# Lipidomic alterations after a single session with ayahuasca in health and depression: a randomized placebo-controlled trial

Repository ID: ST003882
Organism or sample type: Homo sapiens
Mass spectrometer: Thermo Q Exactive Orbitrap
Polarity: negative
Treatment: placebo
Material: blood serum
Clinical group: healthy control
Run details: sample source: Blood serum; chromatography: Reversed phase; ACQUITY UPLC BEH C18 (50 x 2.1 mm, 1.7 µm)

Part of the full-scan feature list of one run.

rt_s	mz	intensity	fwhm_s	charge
725	231.1238	2.9e5	35	-
725	400.9983	2.6e5	11	-
725	503.2496	2.5e5	9	-
725	151.0763	2.3e5	6	-
725	394.2709	2.0e5	6	-
725	464.0155	1.8e5	9	-
726	303.1814	4.3e5	41	-
726	215.1289	4.0e5	113	-
726	327.2177	3.6e5	39	-
726	355.2853	3.2e5	64	-
726	353.3061	2.7e5	45	-
726	450.1981	2.5e5	9	-
726	197.1183	2.3e5	8	-
726	144.1110	2.3e5	6	-
726	267.2331	2.0e5	5	-
726	433.2081	4.7e5	100	-
726	297.1347	2.9e5	43	-
726	413.2545	2.5e5	16	-
726	195.1026	2.4e5	26	-
726	295.0953	2.3e5	14	-
726	387.2751	2.2e5	16	-
726	533.2961	2.1e5	5	-
727	447.2236	3.6e5	55	-
727	367.2852	3.4e5	74	-
727	214.1531	3.4e5	56	-
727	158.1267	3.3e5	168	-
727	519.1489	2.8e5	34	-
727	315.2540	2.6e5	56	-
727	314.1686	2.4e5	10	-
727	281.1744	2.2e5	10	-
728	313.2385	4.3e5	97	-
728	229.1808	4.1e5	76	-
728	178.1237	3.7e5	98	-
728	283.2281	3.3e5	61	-
728	471.2596	2.4e5	43	-
729	303.1449	4.5e5	74	-
729	429.2494	3.7e5	84	-
729	461.2757	3.5e5	75	-
729	296.0655	3.4e5	80	-
729	397.3321	3.3e5	68	-
729	141.0226	3.0e5	19	-
729	411.1790	2.9e5	24	-
729	320.1098	2.9e5	54	-
729	283.1183	2.8e5	66	-
729	396.1466	2.6e5	13	-
729	309.1530	2.4e5	4	-
729	377.9667	2.3e5	6	-
729	361.0423	2.1e5	13	-
729	433.2805	2.1e5	9	-
729	285.2437	2.1e5	6	-
729	366.2706	4.9e5	106	-
729	509.3537	3.7e5	38	-
729	285.1709	3.5e5	108	-
729	151.0400	3.4e5	123	-
729	299.2228	3.3e5	107	-
729	485.3090	3.2e5	9	-
729	351.2519	2.8e5	26	-
729	125.0971	2.6e5	94	-
729	125.0608	2.6e5	3	-
729	668.6019	2.4e5	14	-
729	317.1242	2.4e5	34	-
729	236.1054	2.2e5	11	-
729	141.0125	2.1e5	13	-
729	443.3012	2.0e5	7	-
730	343.1762	4.9e5	82	-
730	433.2442	3.9e5	76	-
730	447.2710	3.1e5	31	-
730	467.2054	2.6e5	6	-
730	203.9826	2.5e5	14	-
730	153.0226	2.4e5	7	-
730	173.0042	2.2e5	5	-
730	509.4206	1.9e5	11	-
731	459.2602	4.7e5	71	-
731	200.1737	3.5e5	107	-
731	271.1553	3.2e5	66	-
731	395.3528	2.9e5	11	-
731	385.2232	2.8e5	71	-
731	281.0368	2.6e5	14	-
731	469.1579	2.4e5	6	-
731	369.1277	2.8e5	21	-
731	302.9989	2.4e5	16	-
731	118.9182	2.4e5	7	-
731	208.0155	2.3e5	32	-
732	661.5483	3.7e5	63	-
732	227.0537	3.2e5	11	-
732	255.0875	2.7e5	8	-
732	329.1973	2.5e5	5	-
732	459.2962	2.4e5	6	-
732	282.2520	2.4e5	21	-
733	239.1288	4.7e5	102	-
733	173.1182	4.3e5	101	-
733	257.1760	3.7e5	62	-
733	171.0663	3.2e5	114	-
733	392.1564	2.2e5	7	-
733	475.1745	2.1e5	10	-
734	199.1340	3.9e5	79	-
734	419.2651	3.6e5	81	-
734	216.9920	3.2e5	11	-
734	359.2439	2.9e5	38	-
734	126.9051	2.6e5	9	-
734	279.1636	2.4e5	10	-
734	353.3424	2.3e5	10	-
734	452.2142	2.1e5	7	-
734	313.1294	4.0e5	89	-
734	135.0452	2.5e5	61	-
734	517.2648	2.4e5	11	-
734	515.2842	1.7e5	5	-
735	489.1912	3.1e5	5	-
735	287.9943	2.7e5	22	-
735	353.1991	2.4e5	9	-
735	341.3062	2.4e5	5	-
735	499.2910	2.0e5	7	-
736	297.1704	2.6e5	17	-
736	397.2237	2.4e5	7	-
736	247.1186	2.2e5	16	-
736	427.1739	2.1e5	5	-
736	341.2227	2.1e5	8	-
736	455.3746	1.9e5	6	-
736	394.1735	3.7e5	118	-
736	338.2395	3.6e5	91	-
736	297.1347	2.8e5	26	-
736	670.5733	2.8e5	23	-
736	165.0669	2.6e5	17	-
736	468.3075	2.2e5	6	-
736	111.0451	2.2e5	15	-
736	317.1242	2.0e5	7	-
736	479.3229	1.9e5	4	-
737	423.1792	3.9e5	69	-
737	418.2151	2.7e5	29	-
737	127.0401	2.6e5	21	-
737	423.4207	2.6e5	4	-
737	112.0768	2.6e5	24	-
737	425.3639	2.5e5	16	-
737	291.1450	2.1e5	8	-
737	439.3791	2.0e5	8	-
737	201.1497	1.8e5	8	-
737	466.4347	1.6e5	10	-
738	305.1606	4.3e5	29	-
738	261.1344	3.5e5	63	-
738	281.1745	2.5e5	11	-
738	397.1618	2.3e5	12	-
738	394.2705	2.1e5	9	-
738	415.2705	2.0e5	10	-
738	457.9989	2.0e5	4	-
738	141.0532	1.9e5	12	-
739	357.1558	3.8e5	43	-
739	153.0921	3.7e5	62	-
739	192.1394	3.2e5	97	-
739	561.3264	2.7e5	5	-
739	325.1645	2.5e5	9	-
739	214.1086	2.5e5	38	-
739	144.1112	1.9e5	6	-
739	127.0764	4.1e5	86	-
739	156.9809	4.0e5	96	-
739	327.1449	3.5e5	76	-
739	523.2559	3.1e5	10	-
739	467.2054	2.5e5	6	-
739	341.2064	2.2e5	14	-
740	766.5388	4.1e5	13	-
740	443.2285	3.1e5	77	-
740	276.9587	2.9e5	49	-
740	353.1733	2.6e5	13	-
740	329.1969	2.5e5	9	-
740	355.1529	2.3e5	11	-
740	427.3062	2.2e5	10	-
740	323.1264	2.1e5	5	-
740	400.9982	1.8e5	9	-
741	217.0139	3.1e5	26	-
741	531.2815	2.6e5	18	-
741	425.1948	2.1e5	4	-
741	591.5717	2.0e5	11	-
741	255.1604	3.2e5	86	-
741	169.0506	2.8e5	11	-
741	519.1490	2.5e5	11	-
741	437.0276	1.9e5	5	-
742	159.1026	3.1e5	81	-
742	110.9758	2.6e5	46	-
742	343.1397	2.6e5	26	-
742	371.2800	2.5e5	6	-
742	187.0611	2.5e5	29	-
742	293.0799	2.3e5	6	-
742	361.0422	1.9e5	7	-
742	166.0873	1.8e5	6	-
743	345.1919	4.0e5	82	-
743	301.2021	3.9e5	88	-
743	253.1434	2.9e5	36	-
743	261.1707	2.3e5	11	-
743	355.2490	2.0e5	5	-
743	341.2697	4.3e5	69	-
743	457.2450	4.1e5	71	-
743	301.1294	4.1e5	100	-
743	341.1604	3.4e5	25	-
743	514.3043	2.7e5	10	-
743	150.0018	2.5e5	21	-
743	494.2244	2.2e5	17	-
743	419.2397	2.2e5	6	-
743	509.3550	2.1e5	4	-
743	447.2713	1.6e5	4	-
744	347.1712	4.5e5	93	-
744	339.1578	2.3e5	26	-
744	321.1112	2.2e5	21	-
744	221.1547	1.7e5	4	-
745	329.2333	3.7e5	88	-
745	347.2076	2.9e5	77	-
745	424.3876	2.7e5	9	-
745	495.2249	2.2e5	9	-
745	469.1574	2.0e5	12	-
745	355.2124	2.0e5	13	-
745	366.9933	1.7e5	5	-
746	325.1422	2.6e5	7	-
746	118.9182	2.6e5	22	-
746	422.2053	2.3e5	6	-
746	369.2645	2.2e5	6	-
746	302.9989	2.2e5	19	-
746	406.2711	1.7e5	9	-
746	233.1030	2.5e5	14	-
746	425.2758	2.4e5	13	-
746	415.2701	2.4e5	4	-
746	197.0820	2.3e5	19	-
746	297.2071	2.0e5	13	-
746	309.1532	1.9e5	6	-
747	133.9917	3.2e5	76	-
747	352.2129	2.4e5	15	-
747	149.0606	1.7e5	5	-
748	355.1758	2.6e5	14	-
748	353.2159	1.9e5	5	-
748	279.1635	1.9e5	13	-
748	112.0768	1.8e5	14	-
749	269.1029	2.9e5	20	-
749	117.0557	2.5e5	11	-
749	531.3170	2.1e5	14	-
749	459.2967	2.1e5	5	-
749	381.2046	1.9e5	9	-
749	432.9508	1.9e5	7	-
749	287.1138	4.3e5	100	-
749	203.0926	2.7e5	6	-
749	317.1241	2.5e5	6	-
749	340.2938	2.4e5	13	-
749	207.0662	2.1e5	6	-
749	261.1708	2.0e5	6	-
749	253.0850	1.9e5	6	-
749	443.0454	1.7e5	13	-
750	139.0764	2.9e5	51	-
750	329.1970	2.4e5	21	-
750	141.0226	2.3e5	22	-
750	341.3060	1.9e5	13	-
750	361.0422	1.8e5	4	-
751	509.3533	2.6e5	6	-
751	361.0121	2.1e5	5	-
751	309.2050	4.1e5	74	-
751	216.9920	3.5e5	19	-
751	198.1136	3.2e5	91	-
751	321.1555	3.1e5	88	-
751	487.2545	2.6e5	6	-
751	311.1498	2.4e5	24	-
751	423.4207	2.4e5	19	-
751	519.0312	2.3e5	6	-
751	495.4416	2.1e5	7	-
751	433.2805	2.0e5	11	-
751	214.1893	1.8e5	6	-
751	343.2488	1.8e5	16	-
752	523.2556	3.1e5	13	-
752	313.2748	2.7e5	29	-
752	214.1530	2.6e5	27	-
752	459.2236	2.4e5	17	-
752	439.3790	2.1e5	16	-
752	126.9050	1.9e5	4	-
753	473.2387	3.0e5	41	-
753	385.2596	2.1e5	9	-
753	465.9866	1.9e5	13	-
754	467.2054	2.5e5	12	-
754	241.0715	2.2e5	10	-
754	341.1603	1.9e5	4	-
754	203.9826	1.9e5	12	-
754	208.0155	2.5e5	37	-
754	313.2021	2.0e5	10	-
754	397.2236	1.9e5	7	-
754	201.1497	1.8e5	16	-
754	141.0921	1.6e5	9	-
755	184.0979	3.7e5	73	-
755	353.1734	2.2e5	6	-
756	229.1444	4.1e5	99	-
756	561.3264	3.6e5	27	-
756	211.0976	2.5e5	29	-
756	145.0870	2.2e5	12	-
756	257.2395	2.2e5	4	-
756	317.1243	2.2e5	11	-
756	117.0558	1.8e5	3	-
756	287.2227	1.8e5	5	-
756	293.0801	1.7e5	5	-
756	289.1293	4.5e5	119	-
756	408.1898	3.4e5	93	-
756	243.1965	3.0e5	36	-
756	125.0431	2.9e5	81	-
756	477.2701	2.7e5	13	-
756	144.1110	2.1e5	14	-
756	166.0872	1.7e5	7	-
757	227.0538	3.0e5	26	-
757	231.1237	2.6e5	46	-
757	125.0608	2.2e5	7	-
758	313.1749	3.4e5	99	-
758	319.1398	3.1e5	56	-
758	291.1451	2.7e5	6	-
758	137.0608	2.3e5	15	-
758	131.0713	2.2e5	39	-
758	323.1689	2.0e5	11	-
758	325.1059	2.0e5	8	-
759	343.0370	3.3e5	31	-
759	150.0018	2.5e5	7	-
759	153.0227	2.4e5	19	-
759	314.1684	2.3e5	26	-
759	369.2646	1.7e5	4	-
759	411.1623	1.9e5	5	-
760	281.0368	2.3e5	19	-
760	385.2958	2.0e5	9	-
760	337.2053	2.0e5	7	-
760	395.3529	1.7e5	6	-
761	418.2148	2.3e5	6	-
761	395.1663	2.2e5	4	-
761	369.1915	2.1e5	12	-
761	353.1994	2.1e5	6	-
761	425.1946	1.5e5	5	-
761	459.2234	2.6e5	7	-
761	281.1746	2.5e5	4	-
761	365.2361	1.8e5	6	-
761	359.2441	1.8e5	6	-
761	275.1136	1.7e5	14	-
762	311.1267	3.6e5	88	-
762	392.1562	2.3e5	41	-
762	297.2069	1.8e5	4	-
762	371.2801	1.7e5	10	-
763	357.2282	2.9e5	9	-
763	494.2243	2.7e5	20	-
763	361.0121	2.4e5	4	-
763	434.2029	2.3e5	17	-
763	353.2156	2.1e5	14	-
763	547.3121	2.1e5	7	-
763	465.2260	2.1e5	8	-
763	422.2047	2.0e5	7	-
763	287.0447	1.9e5	10	-
763	455.2058	1.6e5	6	-
764	340.2939	2.7e5	14	-
764	195.1026	2.3e5	6	-
764	355.1762	2.2e5	14	-
764	343.1398	2.1e5	12	-
764	495.4418	1.8e5	14	-
764	117.9287	1.6e5	8	-
764	113.9262	2.9e5	56	-
764	287.9943	2.6e5	53	-
764	168.0301	1.8e5	6	-
764	233.1029	1.8e5	18	-
765	397.1996	2.2e5	23	-
765	438.1982	2.1e5	29	-
765	261.1707	1.6e5	6	-
766	380.1569	2.5e5	24	-
766	165.0668	2.1e5	9	-
766	397.2445	1.9e5	22	-
766	209.9688	4.5e5	41	-
766	360.0168	2.9e5	36	-
766	101.0608	2.0e5	19	-
766	420.1875	2.0e5	6	-
766	383.3168	1.9e5	11	-
767	411.1790	3.0e5	54	-
767	661.5480	2.7e5	40	-
767	160.9738	2.6e5	45	-
767	203.0926	2.4e5	28	-
767	355.2853	2.3e5	33	-
767	203.9826	2.2e5	12	-
767	302.9990	2.0e5	6	-
767	432.9508	2.0e5	13	-
767	112.0768	1.8e5	12	-
767	309.1532	1.7e5	14	-
768	353.1373	4.8e5	53	-
768	396.1462	4.5e5	43	-
768	365.1373	4.4e5	96	-
768	327.1906	4.1e5	79	-
768	478.2293	3.4e5	39	-
768	309.1111	3.4e5	88	-
768	450.1982	3.0e5	27	-
768	253.1435	2.5e5	9	-
768	367.1343	2.1e5	4	-
768	539.3453	2.1e5	15	-
768	467.3740	2.1e5	8	-
768	776.6146	2.0e5	7	-
768	111.0451	1.7e5	4	-
768	215.0098	1.6e5	6	-
768	186.0310	1.6e5	9	-
769	670.5733	3.4e5	20	-
769	216.9919	3.2e5	23	-
769	467.2057	3.2e5	28	-
769	295.0954	2.9e5	47	-
769	295.1314	2.3e5	14	-
769	520.2785	2.2e5	9	-
769	347.2074	2.2e5	6	-
769	311.1499	2.1e5	7	-
769	369.2644	2.0e5	11	-
769	395.1660	1.9e5	18	-
769	431.1919	1.8e5	5	-
769	341.3059	2.5e5	7	-
769	125.0608	2.3e5	4	-
